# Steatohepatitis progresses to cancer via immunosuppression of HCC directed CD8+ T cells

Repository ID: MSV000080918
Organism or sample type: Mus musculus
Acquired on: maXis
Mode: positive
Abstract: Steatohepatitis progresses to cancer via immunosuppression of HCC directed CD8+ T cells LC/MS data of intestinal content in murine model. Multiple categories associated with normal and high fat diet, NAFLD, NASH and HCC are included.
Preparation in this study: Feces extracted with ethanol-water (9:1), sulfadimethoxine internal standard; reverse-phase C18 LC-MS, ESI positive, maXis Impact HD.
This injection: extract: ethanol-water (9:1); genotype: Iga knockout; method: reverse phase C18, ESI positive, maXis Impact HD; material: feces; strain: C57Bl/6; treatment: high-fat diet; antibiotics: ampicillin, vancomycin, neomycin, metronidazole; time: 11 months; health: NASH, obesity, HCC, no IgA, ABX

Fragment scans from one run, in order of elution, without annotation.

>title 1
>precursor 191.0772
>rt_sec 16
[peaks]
84.960 <26>
102.970 <14>
107.961 <11>
122.850 <21>
122.925 <163>
124.926 <18>
125.114 <20>
125.982 <10>
144.001 <20>
144.999 <14>
146.010 <7>
146.034 <13>
147.004 <12>
148.985 <11>
150.001 <11>
150.033 <11>
168.017 <10>
173.026 <41>
173.097 <7>
174.017 <54>
174.996 <8>
191.076 <999>
//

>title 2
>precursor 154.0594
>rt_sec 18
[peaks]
85.044 <37>
110.072 <664>
112.039 <80>
115.024 <104>
128.021 <198>
130.087 <117>
131.084 <40>
136.048 <828>
137.051 <141>
138.011 <67>
147.030 <74>
154.057 <999>
//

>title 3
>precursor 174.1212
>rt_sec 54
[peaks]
84.044 <38>
84.071 <77>
84.083 <70>
85.962 <115>
86.095 <214>
101.108 <96>
102.053 <102>
110.063 <61>
111.984 <118>
116.055 <105>
126.958 <93>
129.102 <290>
130.056 <70>
130.086 <641>
130.110 <96>
131.971 <64>
132.955 <102>
145.101 <89>
147.114 <198>
149.959 <144>
155.132 <93>
155.975 <169>
157.086 <96>
157.969 <102>
158.123 <54>
165.120 <80>
171.059 <86>
174.123 <999>
//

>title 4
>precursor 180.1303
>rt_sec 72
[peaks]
84.047 <156>
84.081 <318>
86.098 <383>
107.074 <201>
112.088 <91>
113.106 <240>
114.102 <149>
119.028 <156>
120.011 <117>
126.111 <220>
129.105 <558>
130.073 <130>
130.099 <214>
135.067 <195>
147.114 <999>
151.097 <220>
152.067 <220>
156.033 <195>
156.115 <117>
157.971 <123>
163.125 <169>
163.945 <214>
166.110 <240>
172.120 <292>
175.118 <279>
180.129 <311>
//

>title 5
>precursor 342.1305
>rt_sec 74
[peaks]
84.044 <118>
111.075 <68>
116.071 <999>
117.069 <122>
118.074 <63>
123.060 <66>
130.040 <85>
130.085 <74>
130.965 <70>
133.061 <68>
139.084 <61>
148.076 <68>
166.086 <61>
180.087 <103>
181.058 <243>
182.063 <74>
184.098 <70>
187.108 <138>
193.082 <63>
199.070 <184>
226.116 <87>
227.070 <170>
228.071 <68>
231.090 <81>
238.153 <81>
244.166 <105>
247.116 <118>
266.101 <70>
297.156 <79>
308.186 <66>
315.085 <87>
324.125 <105>
324.199 <77>
326.165 <79>
327.121 <72>
342.130 <232>
//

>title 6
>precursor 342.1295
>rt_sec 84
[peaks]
89.043 <44>
113.018 <45>
116.070 <999>
117.073 <70>
120.066 <66>
137.048 <44>
139.063 <48>
150.062 <44>
166.083 <52>
180.087 <51>
181.059 <73>
193.098 <86>
197.133 <64>
199.102 <54>
200.069 <48>
207.119 <48>
209.107 <58>
214.074 <61>
215.140 <92>
220.038 <48>
227.072 <135>
227.102 <213>
241.077 <47>
244.132 <70>
265.113 <90>
279.166 <47>
295.236 <55>
299.996 <48>
323.144 <57>
326.083 <93>
327.651 <67>
331.213 <61>
340.106 <61>
340.152 <45>
340.196 <68>
342.132 <261>
//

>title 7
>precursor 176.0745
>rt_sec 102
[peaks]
83.060 <50>
84.080 <57>
85.084 <44>
87.026 <40>
87.053 <26>
89.020 <37>
90.035 <29>
90.055 <38>
104.066 <77>
105.041 <49>
115.006 <30>
115.018 <29>
116.072 <53>
118.064 <49>
119.046 <37>
119.074 <33>
120.082 <61>
130.064 <28>
130.103 <44>
132.076 <32>
133.030 <53>
144.080 <28>
147.114 <30>
148.026 <26>
149.036 <33>
153.049 <46>
155.067 <28>
155.081 <32>
156.077 <34>
157.999 <37>
158.086 <44>
159.052 <64>
166.060 <37>
174.087 <32>
174.139 <38>
176.074 <999>
//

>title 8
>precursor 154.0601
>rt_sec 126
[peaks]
81.044 <206>
82.065 <213>
86.096 <191>
87.025 <154>
95.084 <132>
98.064 <176>
99.041 <140>
105.057 <242>
107.049 <162>
110.072 <132>
113.961 <213>
114.005 <220>
114.041 <154>
114.064 <617>
115.024 <360>
115.069 <639>
118.064 <588>
119.063 <169>
121.010 <264>
123.068 <184>
130.052 <176>
130.108 <338>
131.061 <999>
131.973 <140>
132.043 <514>
134.062 <330>
135.093 <169>
137.044 <184>
137.065 <455>
147.092 <948>
//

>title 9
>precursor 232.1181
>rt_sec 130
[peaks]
84.082 <80>
86.096 <627>
87.053 <69>
101.110 <66>
104.052 <122>
110.072 <280>
115.037 <149>
116.070 <128>
118.062 <94>
118.086 <351>
120.061 <71>
120.081 <260>
129.100 <66>
130.052 <94>
130.084 <69>
132.100 <158>
136.073 <69>
140.107 <69>
147.115 <198>
157.084 <83>
168.103 <760>
169.108 <96>
172.158 <90>
173.128 <234>
175.120 <103>
179.103 <67>
186.113 <220>
196.099 <174>
204.135 <103>
208.101 <96>
210.149 <140>
213.800 <67>
214.107 <999>
222.124 <108>
223.119 <87>
232.121 <574>
//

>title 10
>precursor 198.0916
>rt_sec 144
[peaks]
83.012 <206>
84.078 <166>
87.025 <596>
106.064 <582>
110.071 <435>
114.051 <143>
115.024 <798>
116.070 <538>
123.003 <134>
130.020 <130>
131.072 <202>
132.079 <667>
154.118 <143>
158.071 <130>
159.102 <184>
160.042 <237>
161.086 <139>
164.052 <560>
167.090 <139>
167.111 <157>
172.086 <188>
174.104 <273>
175.086 <999>
175.987 <134>
176.124 <157>
177.103 <766>
178.102 <139>
192.109 <202>
198.089 <322>
//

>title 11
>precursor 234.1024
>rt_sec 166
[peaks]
84.079 <255>
86.097 <847>
87.026 <999>
106.064 <972>
110.072 <662>
111.099 <206>
114.038 <505>
115.021 <711>
116.075 <250>
119.074 <217>
120.079 <320>
129.105 <255>
130.065 <412>
132.080 <353>
133.029 <418>
143.066 <277>
146.058 <282>
147.103 <255>
157.077 <532>
160.042 <993>
163.041 <212>
165.063 <233>
174.055 <299>
175.087 <505>
176.087 <260>
185.105 <250>
192.110 <429>
193.073 <206>
199.189 <201>
205.131 <700>
209.092 <613>
210.096 <358>
211.157 <342>
225.129 <396>
227.150 <201>
229.137 <451>
//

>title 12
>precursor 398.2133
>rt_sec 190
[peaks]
86.096 <999>
107.050 <91>
110.071 <120>
118.089 <104>
120.080 <382>
121.082 <95>
136.076 <88>
147.042 <96>
147.116 <275>
160.038 <98>
175.116 <159>
182.051 <135>
185.166 <78>
187.143 <246>
189.068 <87>
197.128 <128>
201.127 <81>
205.096 <84>
215.140 <344>
219.139 <85>
221.080 <255>
229.155 <83>
248.094 <119>
249.158 <112>
251.147 <102>
266.107 <200>
281.143 <81>
284.197 <147>
305.165 <145>
389.212 <188>
391.853 <95>
393.227 <122>
395.716 <150>
396.155 <140>
396.210 <192>
398.213 <515>
//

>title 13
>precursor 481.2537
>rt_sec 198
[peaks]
86.097 <109>
107.049 <51>
120.080 <63>
126.023 <137>
136.075 <42>
147.119 <40>
160.042 <34>
161.130 <36>
173.094 <51>
185.166 <142>
187.114 <41>
211.142 <57>
213.123 <41>
213.162 <134>
215.144 <69>
229.159 <51>
231.155 <61>
269.182 <67>
281.152 <36>
287.197 <85>
299.166 <47>
300.156 <37>
302.145 <79>
303.088 <70>
305.210 <520>
306.211 <87>
356.245 <140>
357.249 <44>
374.200 <47>
437.227 <60>
460.253 <46>
462.264 <67>
464.238 <36>
478.257 <42>
479.279 <58>
481.256 <999>
//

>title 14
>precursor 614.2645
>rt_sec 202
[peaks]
126.022 <122>
136.074 <66>
148.006 <107>
157.104 <63>
168.075 <90>
201.167 <79>
227.143 <90>
228.101 <75>
229.155 <77>
317.179 <73>
319.243 <98>
320.243 <71>
337.255 <252>
352.158 <133>
395.258 <170>
412.267 <68>
462.222 <93>
462.269 <999>
463.274 <307>
464.274 <90>
480.276 <329>
481.247 <91>
481.280 <134>
484.243 <76>
498.288 <535>
499.284 <95>
500.208 <125>
502.256 <142>
518.221 <77>
520.264 <286>
533.327 <69>
536.235 <218>
537.235 <165>
538.284 <76>
597.262 <86>
612.365 <68>
//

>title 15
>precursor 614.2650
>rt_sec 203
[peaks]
126.022 <89>
136.077 <72>
148.004 <113>
199.147 <80>
199.184 <56>
201.126 <64>
208.066 <127>
209.138 <60>
213.121 <55>
227.144 <78>
229.165 <93>
319.237 <70>
337.254 <316>
338.256 <91>
395.256 <79>
462.265 <999>
463.269 <294>
470.261 <50>
480.276 <377>
481.237 <57>
481.277 <82>
481.733 <52>
484.252 <98>
498.286 <605>
499.290 <102>
500.209 <62>
501.226 <61>
502.260 <109>
516.290 <57>
517.257 <57>
518.223 <96>
520.269 <311>
536.242 <185>
538.282 <90>
596.244 <107>
611.368 <61>
//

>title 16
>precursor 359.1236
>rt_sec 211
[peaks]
86.096 <145>
87.026 <104>
106.065 <214>
114.039 <169>
115.021 <86>
123.026 <41>
128.053 <53>
130.063 <57>
132.082 <59>
146.062 <63>
160.043 <999>
161.046 <49>
162.039 <74>
173.072 <69>
174.059 <137>
175.086 <95>
189.069 <41>
191.085 <101>
194.095 <42>
199.183 <115>
201.065 <50>
213.062 <54>
227.175 <173>
229.159 <78>
245.191 <49>
251.120 <42>
259.069 <106>
280.130 <68>
307.111 <106>
324.135 <228>
325.137 <89>
329.117 <86>
333.094 <295>
334.093 <69>
337.129 <132>
350.122 <46>
//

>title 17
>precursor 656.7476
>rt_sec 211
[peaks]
106.065 <61>
126.022 <215>
128.052 <67>
160.044 <67>
174.059 <104>
185.092 <78>
191.086 <120>
199.147 <55>
201.068 <106>
208.068 <66>
209.134 <70>
213.125 <61>
227.142 <109>
227.183 <55>
259.074 <86>
278.130 <54>
279.118 <58>
306.122 <57>
307.120 <71>
319.243 <63>
324.142 <221>
333.090 <111>
334.114 <69>
337.254 <216>
350.114 <46>
381.157 <61>
462.267 <999>
463.269 <310>
464.267 <119>
480.279 <529>
481.282 <162>
498.288 <581>
499.288 <157>
500.287 <55>
514.211 <122>
524.193 <59>
//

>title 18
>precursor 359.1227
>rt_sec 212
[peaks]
86.097 <75>
87.026 <62>
106.065 <235>
107.067 <34>
114.038 <214>
115.022 <80>
116.071 <40>
118.065 <33>
120.080 <40>
128.053 <62>
133.031 <52>
146.061 <52>
147.093 <64>
160.043 <999>
161.046 <85>
173.072 <65>
174.059 <103>
175.087 <75>
189.070 <38>
191.084 <62>
199.181 <48>
201.067 <110>
213.069 <47>
227.176 <62>
245.188 <39>
254.090 <33>
259.074 <49>
278.133 <37>
307.110 <79>
324.137 <293>
325.138 <72>
329.119 <54>
333.089 <201>
334.096 <41>
337.125 <102>
350.116 <40>
//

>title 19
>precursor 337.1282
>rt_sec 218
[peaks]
87.026 <62>
106.064 <214>
114.037 <105>
115.020 <86>
116.070 <28>
118.066 <34>
133.030 <48>
139.087 <27>
146.061 <32>
147.093 <29>
151.086 <25>
157.077 <28>
160.043 <999>
161.044 <79>
162.036 <27>
173.072 <31>
174.057 <90>
175.088 <71>
189.072 <37>
191.084 <62>
201.066 <44>
230.095 <25>
254.089 <32>
259.070 <32>
279.117 <28>
289.098 <30>
307.112 <59>
308.110 <25>
315.116 <27>
316.122 <26>
324.137 <379>
325.141 <91>
329.115 <62>
333.091 <209>
334.095 <54>
337.129 <213>
//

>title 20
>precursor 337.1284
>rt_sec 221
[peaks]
87.026 <103>
106.066 <287>
107.068 <40>
114.038 <103>
115.021 <93>
118.065 <34>
128.052 <43>
130.066 <41>
133.033 <51>
134.061 <31>
145.078 <31>
146.061 <47>
151.087 <51>
160.043 <999>
161.047 <111>
162.038 <58>
174.058 <172>
175.088 <49>
189.070 <48>
191.085 <95>
201.067 <75>
230.099 <34>
254.091 <66>
259.070 <52>
261.105 <41>
263.103 <32>
278.132 <43>
279.115 <78>
307.112 <107>
316.115 <32>
324.139 <404>
325.141 <91>
329.120 <53>
333.091 <249>
334.096 <41>
337.128 <253>
//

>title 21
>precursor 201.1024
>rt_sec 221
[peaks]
75.026 <13>
81.068 <18>
82.054 <22>
88.968 <12>
117.107 <24>
118.059 <16>
128.067 <20>
129.113 <14>
143.087 <14>
145.098 <12>
154.120 <15>
156.043 <20>
156.071 <10>
156.101 <22>
158.083 <17>
158.960 <20>
168.062 <17>
173.104 <48>
176.971 <35>
182.133 <13>
183.094 <166>
184.089 <23>
195.967 <15>
199.174 <13>
201.102 <999>
//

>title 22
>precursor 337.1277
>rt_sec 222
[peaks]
87.026 <86>
106.065 <238>
107.069 <28>
114.037 <120>
115.021 <66>
116.071 <27>
128.053 <35>
130.066 <42>
133.033 <38>
134.059 <26>
147.092 <31>
151.086 <28>
160.043 <999>
161.045 <80>
162.039 <75>
173.073 <59>
174.058 <99>
175.060 <27>
175.087 <71>
189.069 <33>
191.085 <77>
201.067 <100>
213.065 <24>
254.091 <59>
259.074 <42>
279.116 <90>
289.096 <31>
306.119 <46>
307.112 <94>
324.096 <31>
324.138 <422>
325.142 <64>
329.115 <90>
333.090 <230>
334.103 <55>
337.129 <190>
//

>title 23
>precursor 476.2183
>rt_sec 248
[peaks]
116.072 <72>
117.037 <99>
120.083 <54>
122.027 <91>
126.021 <33>
133.090 <24>
143.084 <29>
146.027 <32>
147.115 <26>
160.043 <24>
164.038 <144>
177.112 <40>
181.100 <30>
194.104 <36>
201.114 <28>
208.061 <32>
211.110 <41>
213.124 <999>
214.127 <107>
223.148 <25>
227.184 <31>
249.165 <30>
267.176 <180>
268.174 <36>
276.232 <32>
301.071 <276>
302.079 <40>
313.180 <89>
314.186 <32>
361.154 <28>
365.197 <40>
456.236 <47>
462.261 <56>
474.248 <32>
474.279 <46>
474.345 <29>
//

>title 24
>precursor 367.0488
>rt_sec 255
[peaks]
83.052 <23>
99.077 <35>
110.079 <23>
114.042 <27>
119.048 <56>
120.082 <23>
142.045 <28>
147.045 <276>
153.098 <26>
159.124 <26>
160.043 <56>
161.062 <23>
167.033 <623>
168.037 <35>
174.081 <23>
177.111 <24>
193.047 <23>
211.149 <26>
227.171 <28>
233.081 <23>
250.107 <28>
272.165 <28>
285.188 <43>
287.092 <999>
287.159 <28>
288.095 <130>
289.190 <28>
293.342 <24>
298.174 <37>
301.837 <23>
303.183 <24>
323.115 <23>
333.200 <26>
349.155 <23>
365.223 <124>
367.047 <587>
//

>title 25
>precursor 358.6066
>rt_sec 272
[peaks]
87.026 <67>
105.034 <105>
106.064 <233>
107.084 <52>
114.037 <200>
123.083 <35>
126.022 <55>
128.054 <46>
130.070 <39>
142.033 <35>
160.043 <999>
161.046 <82>
162.036 <36>
174.058 <77>
175.086 <49>
177.101 <36>
179.105 <97>
182.126 <39>
189.064 <44>
190.076 <38>
191.084 <65>
199.172 <38>
217.065 <35>
233.152 <36>
235.075 <48>
243.119 <42>
259.071 <36>
295.107 <36>
307.109 <84>
324.138 <132>
333.085 <48>
333.110 <45>
341.243 <48>
342.176 <34>
349.081 <45>
356.241 <35>
//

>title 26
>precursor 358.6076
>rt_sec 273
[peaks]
87.027 <67>
95.084 <33>
105.034 <146>
106.064 <122>
114.035 <144>
116.030 <33>
116.069 <44>
133.101 <33>
146.061 <53>
160.043 <999>
161.050 <92>
161.135 <40>
162.040 <114>
164.071 <38>
173.073 <56>
174.062 <38>
175.064 <31>
179.112 <43>
189.068 <50>
191.083 <78>
201.071 <55>
217.069 <46>
227.135 <39>
251.147 <34>
259.064 <50>
275.086 <33>
279.125 <45>
295.107 <53>
300.120 <55>
307.110 <53>
308.110 <32>
323.118 <35>
324.134 <107>
326.128 <31>
333.091 <103>
349.082 <78>
//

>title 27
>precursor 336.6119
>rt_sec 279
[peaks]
87.027 <31>
96.081 <34>
105.034 <183>
106.066 <176>
114.037 <164>
115.018 <33>
115.044 <54>
116.075 <33>
128.054 <45>
135.117 <46>
147.092 <31>
160.043 <999>
161.048 <59>
162.042 <54>
174.057 <118>
175.088 <64>
185.134 <37>
189.073 <38>
190.052 <46>
191.085 <112>
192.101 <36>
206.028 <70>
217.086 <34>
239.178 <32>
271.207 <48>
289.213 <49>
303.080 <62>
305.213 <32>
307.124 <64>
317.214 <49>
321.103 <37>
322.115 <32>
324.104 <56>
324.135 <354>
325.138 <105>
328.100 <38>
//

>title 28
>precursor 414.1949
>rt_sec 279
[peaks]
80.056 <28>
86.097 <42>
89.057 <62>
95.090 <29>
120.010 <29>
121.000 <29>
130.050 <235>
146.027 <29>
146.073 <29>
146.101 <46>
149.132 <40>
151.059 <27>
159.116 <35>
161.129 <44>
162.022 <145>
164.036 <32>
168.104 <30>
177.092 <516>
178.094 <50>
180.033 <149>
195.102 <999>
196.104 <125>
197.123 <27>
233.153 <77>
236.174 <27>
237.152 <27>
237.186 <63>
249.129 <39>
251.164 <101>
372.182 <31>
377.226 <39>
395.209 <34>
395.245 <47>
396.189 <71>
412.184 <30>
412.271 <60>
//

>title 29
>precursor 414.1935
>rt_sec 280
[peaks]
81.068 <52>
116.069 <28>
130.052 <99>
131.086 <28>
135.121 <32>
137.095 <35>
138.025 <41>
145.103 <34>
149.097 <31>
155.099 <28>
162.022 <144>
164.038 <50>
177.092 <573>
178.091 <28>
180.033 <231>
195.102 <999>
195.137 <34>
196.105 <107>
197.112 <30>
215.143 <34>
219.175 <49>
233.138 <38>
235.169 <38>
237.184 <106>
245.158 <31>
251.164 <56>
313.219 <33>
358.130 <62>
359.213 <38>
377.227 <34>
395.206 <36>
396.235 <28>
397.302 <38>
412.228 <31>
412.260 <43>
414.195 <40>
//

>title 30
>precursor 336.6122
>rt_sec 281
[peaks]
93.072 <50>
99.081 <45>
105.034 <336>
106.034 <57>
106.064 <152>
111.078 <45>
114.037 <227>
128.053 <117>
133.100 <53>
145.078 <46>
147.116 <60>
160.044 <999>
161.047 <99>
162.041 <46>
173.134 <46>
174.056 <293>
175.063 <54>
175.086 <66>
191.087 <101>
197.132 <45>
206.025 <50>
271.209 <135>
281.227 <93>
295.113 <73>
299.236 <158>
300.243 <48>
303.088 <64>
307.107 <108>
317.244 <71>
321.093 <85>
322.109 <50>
323.102 <59>
324.140 <255>
325.142 <88>
326.145 <87>
331.074 <50>
//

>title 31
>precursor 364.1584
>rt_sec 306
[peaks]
95.088 <83>
110.071 <168>
112.092 <94>
130.051 <223>
137.058 <123>
150.133 <91>
157.098 <100>
160.044 <272>
162.021 <999>
177.036 <340>
187.130 <91>
201.130 <151>
203.055 <289>
205.132 <102>
218.077 <113>
219.141 <121>
221.193 <96>
233.101 <852>
234.099 <208>
236.104 <102>
250.196 <81>
259.114 <310>
266.082 <87>
277.154 <104>
287.114 <94>
288.110 <91>
303.203 <117>
308.095 <476>
319.196 <89>
322.140 <85>
342.203 <83>
346.141 <91>
346.202 <115>
347.169 <87>
361.938 <89>
362.225 <351>
//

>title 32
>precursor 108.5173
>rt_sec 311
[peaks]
87.003 <999>
88.004 <198>
95.010 <230>
96.009 <507>
99.010 <198>
//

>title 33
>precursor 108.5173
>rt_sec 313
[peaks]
87.005 <251>
89.593 <139>
96.008 <95>
96.517 <139>
97.520 <191>
98.512 <999>
99.512 <115>
//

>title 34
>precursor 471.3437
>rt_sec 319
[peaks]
85.028 <816>
109.100 <458>
120.083 <416>
123.081 <549>
125.096 <441>
133.099 <483>
145.101 <500>
147.117 <633>
160.043 <658>
175.086 <425>
187.151 <616>
189.165 <658>
193.122 <649>
201.161 <533>
203.141 <508>
207.112 <633>
210.160 <450>
213.165 <516>
215.178 <516>
217.164 <799>
223.110 <491>
233.186 <441>
252.202 <425>
253.195 <549>
255.171 <541>
257.112 <458>
266.185 <591>
293.223 <524>
352.183 <425>
435.316 <558>
436.331 <416>
439.887 <425>
451.286 <608>
453.292 <483>
469.260 <999>
469.330 <708>
//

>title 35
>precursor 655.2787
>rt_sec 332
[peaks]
105.035 <13>
113.974 <13>
126.065 <12>
155.109 <12>
165.092 <104>
177.128 <14>
179.042 <16>
179.106 <13>
211.109 <12>
249.074 <15>
266.104 <31>
297.224 <20>
327.177 <15>
344.183 <20>
376.199 <19>
393.119 <13>
427.356 <27>
434.244 <13>
445.367 <19>
446.731 <12>
465.227 <17>
478.244 <19>
479.228 <15>
497.250 <15>
523.233 <55>
524.237 <22>
537.251 <70>
538.250 <34>
582.190 <18>
596.266 <97>
597.266 <48>
634.333 <14>
653.262 <16>
653.320 <20>
653.420 <24>
655.277 <999>
//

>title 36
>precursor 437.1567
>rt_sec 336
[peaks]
106.064 <176>
114.038 <155>
130.049 <51>
147.079 <44>
157.073 <54>
158.061 <55>
159.094 <77>
160.042 <999>
161.046 <92>
164.113 <43>
173.072 <95>
175.087 <143>
185.073 <43>
187.085 <68>
191.084 <40>
201.066 <132>
208.114 <43>
213.067 <41>
215.082 <88>
217.061 <46>
241.194 <37>
255.139 <44>
259.073 <188>
333.092 <143>
334.091 <54>
348.130 <43>
382.183 <59>
383.190 <46>
416.325 <51>
417.332 <43>
419.223 <42>
435.147 <39>
435.248 <52>
435.278 <66>
435.345 <46>
437.157 <258>
//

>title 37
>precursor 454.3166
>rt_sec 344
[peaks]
85.029 <124>
109.103 <73>
115.043 <99>
129.057 <67>
129.070 <93>
133.102 <168>
145.104 <181>
149.133 <128>
151.044 <64>
163.108 <71>
173.136 <69>
175.144 <73>
177.016 <55>
185.132 <134>
192.181 <69>
201.164 <69>
203.186 <105>
206.175 <58>
221.142 <73>
269.192 <63>
277.211 <112>
280.155 <55>
289.256 <64>
303.137 <71>
312.245 <58>
324.093 <64>
389.271 <73>
390.297 <60>
417.340 <60>
418.336 <71>
437.305 <69>
438.357 <73>
452.212 <106>
452.268 <77>
452.307 <85>
454.318 <999>
//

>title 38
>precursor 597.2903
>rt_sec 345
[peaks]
126.019 <39>
129.070 <50>
136.076 <28>
145.103 <30>
154.062 <31>
161.135 <47>
173.133 <31>
182.056 <45>
197.081 <999>
198.085 <61>
199.085 <31>
207.143 <31>
215.181 <33>
253.128 <50>
275.204 <34>
287.136 <49>
299.136 <70>
319.241 <53>
337.256 <94>
403.241 <41>
421.261 <108>
462.230 <42>
462.268 <254>
463.269 <122>
480.282 <110>
481.276 <32>
498.291 <66>
499.297 <36>
537.620 <30>
559.363 <36>
577.381 <44>
578.378 <28>
579.356 <31>
594.369 <30>
595.330 <38>
597.293 <43>
//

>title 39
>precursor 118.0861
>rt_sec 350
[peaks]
85.995 <56>
118.085 <999>
//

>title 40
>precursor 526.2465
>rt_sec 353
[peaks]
81.070 <44>
123.117 <41>
126.023 <71>
135.118 <28>
151.112 <35>
154.063 <73>
157.100 <28>
167.074 <33>
169.085 <59>
181.088 <27>
182.056 <48>
193.087 <35>
197.082 <999>
198.083 <123>
205.158 <30>
208.064 <35>
219.107 <28>
231.101 <90>
235.098 <68>
237.110 <79>
245.118 <44>
263.129 <36>
275.128 <48>
276.130 <41>
285.153 <38>
304.161 <27>
330.170 <72>
383.220 <30>
384.220 <28>
401.232 <66>
413.300 <45>
506.333 <47>
508.241 <42>
523.314 <49>
524.348 <27>
526.244 <341>
//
